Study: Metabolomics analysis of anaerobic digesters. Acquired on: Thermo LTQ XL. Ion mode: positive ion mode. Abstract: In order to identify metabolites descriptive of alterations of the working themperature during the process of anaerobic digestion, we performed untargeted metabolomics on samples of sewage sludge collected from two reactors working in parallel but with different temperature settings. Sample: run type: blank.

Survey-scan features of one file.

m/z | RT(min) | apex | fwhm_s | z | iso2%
120.966 | 20.75 | 1.6e4 | 25 | - | -
183.047 | 20.77 | 1.3e4 | 26 | - | -
326.066 | 20.77 | 1.2e4 | 19 | - | -
151.096 | 20.77 | 8.8e3 | 15 | - | -
200.027 | 20.77 | 6.5e3 | 5 | - | -
95.024 | 20.78 | 5.7e3 | 4 | - | -
117.113 | 20.80 | 1.4e4 | 5 | - | -
138.938 | 20.80 | 8.5e3 | 15 | - | -
507.328 | 20.80 | 5.5e3 | 9 | - | -
164.106 | 20.81 | 6.9e4 | 11 | - | -
364.091 | 20.81 | 2.3e4 | 22 | - | -
503.376 | 20.81 | 1.1e4 | 48 | - | -
164.123 | 20.81 | 1.1e4 | 12 | - | -
69.044 | 20.81 | 5.8e3 | 12 | - | -
288.117 | 20.83 | 1.5e4 | 22 | - | -
164.140 | 20.84 | 7.9e3 | 9 | - | -
164.087 | 20.84 | 7.2e3 | 7 | - | -
268.097 | 20.86 | 2.1e4 | 20 | - | -
95.060 | 20.86 | 9.9e3 | 12 | - | -
455.347 | 20.87 | 1.4e4 | 4 | - | -
77.004 | 20.87 | 7.8e3 | 11 | - | -
172.152 | 20.89 | 7.6e3 | 10 | - | -
287.116 | 20.90 | 1.2e5 | 52 | - | -
81.044 | 20.90 | 7.7e3 | 10 | - | -
241.049 | 20.92 | 1.1e4 | 25 | - | -
419.276 | 20.92 | 1.0e4 | 63 | - | -
289.114 | 20.92 | 8.6e3 | 5 | - | -
325.073 | 20.95 | 1.6e4 | 22 | - | -
164.129 | 20.95 | 7.0e3 | 10 | - | -
459.350 | 20.95 | 6.9e3 | 28 | - | -
242.087 | 20.98 | 1.6e4 | 29 | - | -
158.986 | 20.98 | 8.7e3 | 29 | - | -
288.117 | 20.99 | 1.1e4 | 26 | - | -
81.987 | 21.01 | 3.6e4 | 58 | - | -
164.103 | 21.01 | 2.5e4 | 7 | - | -
123.089 | 21.01 | 5.6e3 | 6 | - | -
118.086 | 21.02 | 5.2e4 | 16 | - | -
59.059 | 21.02 | 3.1e4 | 6 | - | -
117.113 | 21.02 | 1.8e4 | 7 | - | -
77.071 | 21.02 | 1.5e4 | 6 | - | -
165.109 | 21.04 | 3.1e5 | 29 | - | -
178.125 | 21.04 | 2.9e4 | 22 | - | -
286.107 | 21.04 | 1.7e4 | 36 | - | -
138.938 | 21.04 | 9.9e3 | 15 | - | -
164.140 | 21.05 | 1.2e4 | 9 | - | -
503.376 | 21.07 | 1.1e4 | 19 | - | -
164.124 | 21.07 | 1.0e4 | 11 | - | -
199.180 | 21.07 | 8.0e3 | 23 | - | -
164.093 | 21.08 | 8.5e3 | 15 | - | -
192.141 | 21.10 | 4.9e4 | 104 | - | -
217.049 | 21.10 | 8.3e3 | 17 | - | -
399.998 | 21.10 | 7.4e3 | 7 | - | -
112.895 | 21.11 | 3.0e4 | 85 | - | -
117.113 | 21.11 | 2.8e4 | 13 | - | -
167.110 | 21.11 | 1.1e4 | 16 | - | -
146.099 | 21.11 | 1.1e4 | 46 | - | -
98.975 | 21.11 | 9.9e3 | 31 | - | -
524.305 | 21.11 | 8.2e3 | 23 | - | -
140.001 | 21.13 | 2.0e5 | 17 | - | -
166.114 | 21.13 | 1.6e4 | 25 | - | -
243.287 | 21.13 | 7.8e3 | 45 | - | -
146.980 | 21.13 | 7.6e3 | 10 | - | -
164.107 | 21.14 | 8.7e4 | 13 | - | -
268.097 | 21.14 | 1.9e4 | 11 | - | -
286.120 | 21.14 | 1.9e4 | 7 | - | -
325.072 | 21.14 | 1.5e4 | 26 | - | -
294.929 | 21.14 | 8.6e3 | 10 | - | -
206.991 | 21.14 | 6.9e3 | 6 | - | -
194.117 | 21.16 | 7.8e3 | 47 | - | -
165.965 | 21.17 | 7.7e3 | 17 | - | -
165.109 | 21.19 | 3.2e5 | 5 | - | -
77.004 | 21.19 | 6.4e3 | 13 | - | -
146.093 | 21.20 | 2.3e4 | 4 | - | -
172.152 | 21.20 | 6.1e3 | 7 | - | -
274.237 | 21.20 | 6.0e3 | 7 | - | -
287.116 | 21.22 | 9.8e4 | 22 | - | -
463.302 | 21.22 | 9.5e3 | 14 | - | -
164.128 | 21.25 | 8.1e3 | 8 | - | -
411.321 | 21.26 | 1.2e4 | 15 | - | -
406.202 | 21.26 | 1.1e4 | 96 | - | -
218.996 | 21.26 | 9.2e3 | 5 | - | -
81.044 | 21.26 | 8.9e3 | 25 | - | -
194.654 | 21.26 | 8.4e3 | 52 | - | -
193.143 | 21.26 | 5.9e3 | 7 | - | -
155.087 | 21.26 | 5.8e3 | 8 | - | -
77.071 | 21.28 | 1.3e4 | 30 | - | -
268.103 | 21.28 | 1.2e4 | 24 | - | -
263.178 | 21.28 | 6.5e3 | 13 | - | -
140.001 | 21.29 | 1.5e5 | 8 | - | -
165.109 | 21.31 | 3.2e5 | 13 | - | -
164.079 | 21.31 | 1.7e4 | 33 | - | -
114.091 | 21.32 | 1.3e4 | 6 | - | -
207.159 | 21.32 | 7.7e3 | 41 | - | -
158.985 | 21.32 | 6.0e3 | 26 | - | -
547.402 | 21.34 | 7.2e3 | 5 | - | -
79.990 | 21.34 | 6.8e3 | 9 | - | -
95.024 | 21.35 | 6.3e3 | 9 | - | -
82.052 | 21.35 | 5.0e3 | 6 | - | -
286.122 | 21.38 | 1.4e4 | 23 | - | -
267.172 | 21.38 | 9.3e3 | 69 | - | -
164.123 | 21.38 | 8.9e3 | 19 | - | -
356.352 | 21.38 | 7.4e3 | 25 | - | -
268.097 | 21.40 | 2.3e4 | 5 | - | -
164.140 | 21.40 | 1.6e4 | 14 | - | -
138.938 | 21.40 | 8.7e3 | 37 | - | -
384.082 | 21.41 | 1.2e4 | 39 | - | -
328.320 | 21.41 | 9.6e3 | 13 | - | -
480.280 | 21.41 | 9.4e3 | 19 | - | -
465.734 | 21.41 | 7.5e3 | 21 | - | -
164.103 | 21.43 | 2.5e4 | 14 | - | -
164.095 | 21.43 | 1.1e4 | 14 | - | -
140.001 | 21.44 | 1.7e5 | 6 | 1 | -
120.966 | 21.44 | 1.3e4 | 17 | - | -
193.143 | 21.44 | 6.2e3 | 7 | - | -
287.117 | 21.46 | 1.0e5 | 57 | - | -
611.355 | 21.46 | 8.0e3 | 23 | - | -
372.347 | 21.46 | 5.6e3 | 8 | - | -
178.125 | 21.47 | 2.6e4 | 79 | - | -
114.091 | 21.47 | 1.4e4 | 29 | - | -
166.113 | 21.49 | 1.4e4 | 28 | - | -
463.302 | 21.49 | 9.9e3 | 15 | - | -
321.131 | 21.50 | 6.7e3 | 9 | - | -
449.216 | 21.52 | 8.7e3 | 69 | - | -
130.058 | 21.52 | 5.5e3 | 8 | - | -
268.098 | 21.53 | 1.4e4 | 6 | - | -
95.024 | 21.53 | 1.0e4 | 10 | - | -
256.973 | 21.53 | 9.7e3 | 26 | - | -
77.004 | 21.53 | 7.5e3 | 12 | - | -
507.328 | 21.53 | 6.5e3 | 6 | - | -
165.109 | 21.55 | 3.2e5 | 14 | - | -
183.047 | 21.55 | 9.4e3 | 24 | - | -
61.047 | 21.55 | 7.0e3 | 16 | - | -
163.132 | 21.55 | 5.5e3 | 6 | - | -
182.031 | 21.56 | 1.2e4 | 14 | - | -
260.044 | 21.56 | 1.1e4 | 27 | - | -
59.059 | 21.58 | 2.6e4 | 7 | - | -
286.106 | 21.58 | 1.4e4 | 7 | - | -
289.113 | 21.58 | 9.0e3 | 16 | - | -
218.996 | 21.58 | 7.4e3 | 6 | - | -
164.107 | 21.59 | 7.9e4 | 5 | - | -
219.017 | 21.59 | 2.0e4 | 33 | - | -
131.162 | 21.61 | 8.1e3 | 15 | - | -
438.379 | 21.61 | 5.5e3 | 5 | - | -
158.996 | 21.65 | 2.7e4 | 34 | - | -
286.120 | 21.65 | 1.8e4 | 48 | - | -
163.968 | 21.65 | 9.6e3 | 26 | - | -
81.044 | 21.65 | 9.4e3 | 9 | - | -
67.029 | 21.65 | 7.0e3 | 14 | - | -
195.122 | 21.65 | 6.6e3 | 14 | - | -
56.049 | 21.68 | 7.4e3 | 25 | - | -
95.060 | 21.68 | 7.2e3 | 25 | - | -
139.991 | 21.68 | 5.7e3 | 10 | - | -
325.073 | 21.70 | 1.7e4 | 48 | - | -
326.067 | 21.70 | 1.5e4 | 26 | - | -
547.403 | 21.70 | 9.4e3 | 9 | - | -
207.159 | 21.71 | 6.4e3 | 24 | - | -
164.106 | 21.73 | 5.3e4 | 4 | - | -
463.301 | 21.73 | 7.9e3 | 7 | - | -
382.028 | 21.73 | 5.6e3 | 9 | - | -
164.106 | 21.76 | 6.0e4 | 3 | - | -
81.988 | 21.76 | 2.9e4 | 52 | - | -
104.107 | 21.76 | 1.1e4 | 22 | - | -
260.044 | 21.76 | 5.5e3 | 6 | - | -
286.108 | 21.77 | 1.2e4 | 9 | - | -
60.044 | 21.80 | 3.8e5 | 6 | - | -
419.277 | 21.80 | 4.8e3 | 5 | - | -
64.015 | 21.85 | 9.1e4 | 83 | - | -
480.279 | 21.85 | 1.1e4 | 9 | - | -
155.154 | 21.85 | 1.0e4 | 28 | - | -
267.171 | 21.85 | 8.3e3 | 5 | - | -
82.052 | 21.85 | 6.8e3 | 18 | - | -
158.984 | 21.85 | 6.4e3 | 6 | - | -
111.091 | 21.85 | 5.5e3 | 8 | - | -
165.109 | 21.86 | 3.3e5 | 4 | - | -
391.284 | 21.86 | 7.9e3 | 11 | - | -
482.405 | 21.86 | 7.1e3 | 13 | - | -
384.082 | 21.89 | 1.1e4 | 19 | - | -
150.094 | 21.91 | 1.5e4 | 19 | - | -
609.175 | 21.91 | 1.1e4 | 13 | - | -
164.090 | 21.91 | 7.0e3 | 17 | - | -
242.087 | 21.92 | 1.1e4 | 23 | - | -
281.189 | 21.92 | 8.2e3 | 15 | - | -
213.934 | 21.92 | 7.0e3 | 33 | - | -
463.302 | 21.92 | 6.8e3 | 5 | - | -
130.058 | 21.92 | 6.0e3 | 6 | - | -
81.988 | 21.94 | 2.6e4 | 5 | - | -
268.103 | 21.94 | 1.5e4 | 9 | - | -
164.086 | 21.94 | 7.4e3 | 8 | - | -
289.113 | 21.94 | 7.1e3 | 17 | - | -
204.016 | 21.94 | 5.6e3 | 14 | - | -
328.321 | 21.95 | 7.9e3 | 13 | - | -
165.109 | 21.97 | 3.1e5 | 16 | - | -
164.080 | 21.97 | 1.6e4 | 23 | - | -
168.122 | 21.97 | 6.8e3 | 11 | - | -
218.996 | 21.98 | 6.1e3 | 6 | - | -
123.094 | 21.98 | 5.0e3 | 9 | - | -
247.209 | 22.01 | 9.2e3 | 6 | - | -
199.188 | 22.01 | 9.0e3 | 6 | - | -
138.938 | 22.03 | 8.8e3 | 16 | - | -
95.024 | 22.03 | 8.3e3 | 20 | - | -
172.152 | 22.03 | 5.9e3 | 12 | - | -
146.094 | 22.06 | 1.9e4 | 13 | - | -
212.086 | 22.06 | 1.1e4 | 54 | - | -
164.094 | 22.06 | 8.8e3 | 26 | - | -
104.107 | 22.07 | 7.3e3 | 7 | - | -
164.107 | 22.09 | 1.0e5 | 13 | - | -
59.061 | 22.09 | 1.9e4 | 8 | - | -
286.107 | 22.09 | 1.4e4 | 20 | - | -
547.402 | 22.09 | 7.4e3 | 20 | - | -
101.071 | 22.10 | 8.7e4 | 89 | - | -
120.966 | 22.10 | 1.5e4 | 15 | - | -
118.086 | 22.12 | 8.8e4 | 41 | - | -
263.178 | 22.12 | 9.4e3 | 134 | - | -
207.159 | 22.12 | 6.6e3 | 8 | - | -
120.966 | 22.12 | 5.0e3 | 9 | - | -
289.113 | 22.13 | 7.0e3 | 7 | - | -
399.999 | 22.15 | 1.1e4 | 6 | - | -
609.175 | 22.15 | 7.0e3 | 14 | - | -
164.140 | 22.17 | 1.1e4 | 7 | - | -
195.122 | 22.17 | 8.3e3 | 15 | - | -
194.117 | 22.17 | 7.6e3 | 25 | - | -
326.067 | 22.18 | 1.2e4 | 20 | - | -
83.060 | 22.18 | 1.1e4 | 26 | - | -
131.162 | 22.18 | 6.8e3 | 9 | - | -
123.093 | 22.18 | 5.6e3 | 6 | - | -
80.993 | 22.18 | 5.5e3 | 10 | - | -
101.071 | 22.20 | 9.4e4 | 31 | - | -
391.284 | 22.20 | 9.1e3 | 17 | - | -
164.090 | 22.20 | 8.2e3 | 11 | - | -
243.287 | 22.20 | 6.2e3 | 29 | - | -
241.049 | 22.20 | 5.8e3 | 13 | - | -
330.336 | 22.21 | 1.4e4 | 39 | - | -
459.351 | 22.21 | 9.4e3 | 38 | - | -
192.141 | 22.23 | 4.1e4 | 60 | - | -
199.180 | 22.23 | 1.1e4 | 50 | - | -
114.892 | 22.23 | 9.9e3 | 14 | - | -
194.651 | 22.23 | 7.2e3 | 30 | - | -
96.921 | 22.23 | 6.1e3 | 11 | - | -
222.163 | 22.24 | 1.6e4 | 23 | - | -
81.988 | 22.27 | 2.5e4 | 23 | - | -
325.071 | 22.27 | 1.3e4 | 10 | - | -
164.122 | 22.27 | 1.2e4 | 39 | - | -
378.321 | 22.27 | 8.0e3 | 13 | - | -
155.154 | 22.29 | 7.1e3 | 17 | - | -
164.099 | 22.30 | 1.6e4 | 4 | - | -
164.126 | 22.30 | 9.1e3 | 16 | - | -
415.325 | 22.30 | 8.1e3 | 15 | - | -
158.985 | 22.30 | 6.4e3 | 11 | - | -
262.201 | 22.30 | 5.6e3 | 14 | - | -
60.044 | 22.32 | 3.8e5 | 6 | - | -
146.093 | 22.32 | 1.9e4 | 14 | - | -
118.086 | 22.35 | 1.0e5 | 11 | - | -
104.107 | 22.36 | 9.8e3 | 52 | - | -
247.209 | 22.36 | 7.8e3 | 32 | - | -
80.993 | 22.36 | 6.5e3 | 12 | - | -
164.171 | 22.38 | 1.6e4 | 144 | - | -
81.987 | 22.41 | 1.9e4 | 7 | - | -
166.114 | 22.41 | 1.5e4 | 30 | - | -
274.237 | 22.41 | 9.0e3 | 25 | - | -
194.117 | 22.41 | 7.4e3 | 31 | - | -
118.086 | 22.42 | 1.1e5 | 5 | - | -
166.116 | 22.42 | 1.1e4 | 41 | - | -
289.113 | 22.42 | 7.4e3 | 11 | - | -
371.298 | 22.42 | 7.2e3 | 19 | - | -
463.302 | 22.42 | 6.6e3 | 16 | - | -
399.999 | 22.45 | 9.6e3 | 27 | - | -
56.049 | 22.45 | 6.9e3 | 7 | - | -
465.734 | 22.45 | 5.5e3 | 18 | - | -
164.125 | 22.47 | 7.5e3 | 6 | - | -
372.347 | 22.47 | 6.4e3 | 13 | - | -
262.201 | 22.47 | 6.4e3 | 9 | - | -
79.029 | 22.47 | 5.5e3 | 11 | - | -
419.276 | 22.48 | 1.0e4 | 19 | - | -
77.004 | 22.48 | 5.4e3 | 5 | - | -
326.067 | 22.50 | 1.0e4 | 34 | - | -
547.402 | 22.50 | 9.0e3 | 15 | - | -
165.109 | 22.51 | 3.3e5 | 23 | - | -
176.139 | 22.51 | 6.1e4 | 127 | - | -
146.094 | 22.51 | 3.0e4 | 9 | - | -
224.128 | 22.51 | 1.2e4 | 16 | - | -
281.189 | 22.51 | 1.1e4 | 11 | - | -
81.987 | 22.53 | 1.8e4 | 5 | - | -
289.113 | 22.53 | 6.7e3 | 17 | - | -
207.159 | 22.53 | 5.3e3 | 13 | - | -
195.122 | 22.54 | 7.3e3 | 20 | - | -
56.049 | 22.54 | 4.9e3 | 5 | - | -
118.086 | 22.56 | 1.0e5 | 13 | - | -
124.094 | 22.56 | 1.8e4 | 4 | - | -
151.096 | 22.56 | 7.8e3 | 48 | - | -
114.091 | 22.57 | 1.7e4 | 123 | - | -
391.284 | 22.57 | 9.6e3 | 32 | - | -
80.993 | 22.57 | 8.0e3 | 11 | - | -
164.080 | 22.57 | 7.5e3 | 9 | - | -
378.321 | 22.60 | 9.8e3 | 14 | - | -
287.116 | 22.62 | 9.6e4 | 22 | - | -
83.060 | 22.62 | 1.1e4 | 27 | - | -
163.968 | 22.62 | 7.2e3 | 13 | - | -
328.320 | 22.62 | 6.6e3 | 14 | - | -
112.895 | 22.65 | 2.7e4 | 33 | - | -
158.985 | 22.65 | 6.0e3 | 14 | - | -
59.054 | 22.65 | 5.7e3 | 20 | - | -
158.153 | 22.69 | 5.2e3 | 5 | - | -
242.087 | 22.71 | 1.2e4 | 51 | - | -
146.980 | 22.71 | 9.7e3 | 22 | - | -
95.060 | 22.71 | 9.2e3 | 40 | - | -
267.172 | 22.71 | 8.5e3 | 63 | - | -
415.324 | 22.71 | 6.8e3 | 39 | - | -
199.039 | 22.72 | 2.5e4 | 52 | - | -
164.125 | 22.72 | 7.2e3 | 14 | - | -
524.305 | 22.72 | 6.1e3 | 13 | - | -
325.072 | 22.74 | 2.0e4 | 7 | - | -
172.152 | 22.74 | 1.0e4 | 15 | - | -
356.352 | 22.74 | 6.6e3 | 24 | - | -
67.029 | 22.74 | 6.5e3 | 10 | - | -
194.649 | 22.74 | 6.4e3 | 26 | - | -
438.378 | 22.75 | 1.1e4 | 9 | - | -
286.122 | 22.75 | 1.1e4 | 9 | - | -
547.402 | 22.75 | 1.0e4 | 14 | - | -
219.017 | 22.75 | 9.6e3 | 19 | - | -
262.201 | 22.75 | 7.9e3 | 13 | - | -
81.987 | 22.77 | 2.5e4 | 11 | - | -
503.376 | 22.77 | 1.2e4 | 5 | - | -
79.029 | 22.77 | 8.4e3 | 9 | - | -
138.938 | 22.77 | 7.2e3 | 13 | - | -
256.964 | 22.77 | 6.2e3 | 23 | - | -
60.044 | 22.78 | 3.7e5 | 5 | - | -
286.120 | 22.80 | 1.7e4 | 14 | - | -
286.106 | 22.80 | 1.4e4 | 4 | - | -
164.094 | 22.81 | 7.0e3 | 6 | - | -
164.118 | 22.83 | 1.5e4 | 7 | - | -
372.346 | 22.83 | 6.8e3 | 5 | - | -
74.096 | 22.84 | 8.3e4 | 82 | - | -
165.109 | 22.86 | 2.6e5 | 7 | - | -
155.154 | 22.86 | 6.6e3 | 10 | - | -
233.078 | 22.86 | 6.3e3 | 5 | - | -
136.940 | 22.87 | 3.4e4 | 81 | - | -
164.114 | 22.87 | 3.4e4 | 6 | - | -
60.057 | 22.87 | 7.5e3 | 8 | - | -
195.122 | 22.87 | 7.2e3 | 40 | - | -
164.127 | 22.87 | 5.6e3 | 5 | - | -
98.975 | 22.87 | 4.9e3 | 6 | - | -
414.322 | 22.89 | 1.8e4 | 5 | - | -
378.321 | 22.89 | 9.4e3 | 16 | - | -
77.071 | 22.89 | 7.3e3 | 13 | - | -
289.113 | 22.89 | 7.0e3 | 13 | - | -
243.287 | 22.89 | 5.8e3 | 8 | - | -
288.117 | 22.90 | 1.6e4 | 6 | - | -
325.072 | 22.90 | 1.5e4 | 13 | - | -
111.091 | 22.90 | 7.0e3 | 6 | - | -
164.092 | 22.90 | 6.5e3 | 13 | - | -
465.734 | 22.90 | 6.4e3 | 17 | - | -
146.094 | 22.92 | 1.4e4 | 24 | - | -
207.159 | 22.92 | 7.3e3 | 13 | - | -
480.279 | 22.92 | 6.4e3 | 8 | - | -
165.109 | 22.93 | 2.6e5 | 12 | - | -
104.107 | 22.93 | 7.9e3 | 48 | - | -
345.170 | 22.93 | 5.7e3 | 18 | - | -
114.091 | 22.96 | 1.8e4 | 12 | - | -
286.108 | 22.98 | 1.4e4 | 5 | - | -
326.067 | 22.98 | 1.4e4 | 29 | - | -
328.321 | 22.98 | 1.2e4 | 18 | - | -
194.117 | 22.98 | 6.8e3 | 56 | - | -
177.142 | 22.98 | 5.9e3 | 9 | - | -
471.934 | 22.99 | 5.7e3 | 6 | - | -
123.091 | 23.02 | 3.3e5 | 13 | 1 | -
394.352 | 23.02 | 7.5e3 | 17 | - | -
526.429 | 23.02 | 6.8e3 | 7 | - | -
286.123 | 23.04 | 1.3e4 | 7 | - | -
325.070 | 23.04 | 1.1e4 | 16 | - | -
151.096 | 23.04 | 7.0e3 | 19 | - | -
69.044 | 23.04 | 6.7e3 | 10 | - | -
277.104 | 23.04 | 6.0e3 | 7 | - | -
287.116 | 23.05 | 9.6e4 | 79 | - | -
83.060 | 23.05 | 9.0e3 | 33 | - | -
95.060 | 23.05 | 8.4e3 | 22 | - | -
79.029 | 23.05 | 6.0e3 | 13 | - | -
251.185 | 23.07 | 4.8e3 | 5 | - | -
192.141 | 23.10 | 2.5e4 | 59 | - | -
268.097 | 23.10 | 1.6e4 | 19 | - | -
281.189 | 23.10 | 1.5e4 | 9 | - | -
378.321 | 23.10 | 9.1e3 | 7 | - | -
384.082 | 23.10 | 7.5e3 | 13 | - | -
356.352 | 23.10 | 7.2e3 | 16 | - | -
163.968 | 23.11 | 8.5e3 | 29 | - | -
243.287 | 23.11 | 7.0e3 | 5 | - | -
82.052 | 23.11 | 5.8e3 | 15 | - | -
164.099 | 23.14 | 9.7e3 | 10 | - | -
170.128 | 23.16 | 2.3e4 | 120 | - | -
114.091 | 23.16 | 1.7e4 | 32 | - | -
124.086 | 23.16 | 1.1e4 | 19 | - | -
394.353 | 23.16 | 8.5e3 | 15 | - | -
204.995 | 23.16 | 5.6e3 | 5 | - | -
165.109 | 23.18 | 2.4e5 | 11 | - | -
101.071 | 23.21 | 9.1e4 | 68 | - | -
164.106 | 23.21 | 6.2e4 | 13 | - | -
59.059 | 23.21 | 2.1e4 | 4 | - | -
146.093 | 23.21 | 1.6e4 | 23 | - | -
81.044 | 23.21 | 1.0e4 | 27 | - | -
419.276 | 23.21 | 7.2e3 | 24 | - | -
286.122 | 23.22 | 9.5e3 | 15 | - | -
